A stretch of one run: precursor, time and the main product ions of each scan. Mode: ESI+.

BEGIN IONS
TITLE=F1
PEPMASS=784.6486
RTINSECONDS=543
784.645 999
766.659 716
604.590 238
725.488 236
184.074 193
264.268 172
604.608 164
766.698 159
604.622 124
395.352 114
END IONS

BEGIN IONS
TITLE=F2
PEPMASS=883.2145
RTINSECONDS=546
872.712 999
870.691 147
184.075 144
873.706 121
835.605 116
871.690 105
871.729 53
870.715 53
874.723 51
866.702 51
END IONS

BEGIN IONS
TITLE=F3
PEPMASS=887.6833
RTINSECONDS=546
690.646 999
880.693 646
708.659 422
426.400 353
339.291 310
590.479 303
425.398 298
879.720 262
870.732 239
878.723 187
END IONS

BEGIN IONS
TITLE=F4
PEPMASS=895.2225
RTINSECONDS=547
835.621 999
711.627 767
836.621 448
689.647 253
712.628 202
146.981 98
END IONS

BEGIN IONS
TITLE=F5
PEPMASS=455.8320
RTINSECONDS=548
321.211 999
455.833 547
407.319 131
END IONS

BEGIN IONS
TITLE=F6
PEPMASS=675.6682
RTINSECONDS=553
640.628 999
360.352 189
675.665 133
END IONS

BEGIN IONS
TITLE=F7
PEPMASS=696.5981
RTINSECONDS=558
696.603 999
661.614 571
397.367 290
339.289 251
679.625 31
END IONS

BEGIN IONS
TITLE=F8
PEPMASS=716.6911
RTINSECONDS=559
716.696 999
59.063 154
601.532 53
575.516 52
601.504 35
339.294 31
699.492 27
184.068 14
714.389 14
699.411 10
END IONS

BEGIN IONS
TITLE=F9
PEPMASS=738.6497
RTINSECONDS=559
738.651 999
439.371 107
438.368 103
605.530 96
605.562 70
465.382 59
440.385 56
464.381 50
436.353 39
604.541 39
END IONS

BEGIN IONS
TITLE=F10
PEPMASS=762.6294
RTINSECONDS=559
465.394 999
491.408 939
573.488 720
463.379 518
601.519 515
575.505 337
680.621 297
745.637 197
184.073 195
547.472 184
END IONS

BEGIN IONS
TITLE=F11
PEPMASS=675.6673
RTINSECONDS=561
640.629 999
360.351 133
675.660 133
END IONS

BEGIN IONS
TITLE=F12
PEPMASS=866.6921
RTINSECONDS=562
575.501 999
577.517 912
549.487 661
807.590 577
831.743 366
849.758 297
683.602 262
551.504 215
661.611 104
593.509 87
END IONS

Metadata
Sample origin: Mus musculus
Time: 16 weeks of age
Strain: C57BL/6
Treatment: high-fat diet plus streptozotocin
Material: sciatic nerve
Study: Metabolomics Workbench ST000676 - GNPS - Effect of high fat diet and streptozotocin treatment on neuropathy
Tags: Metabolomics Workbench, ST000676, MS analysis
MassIVE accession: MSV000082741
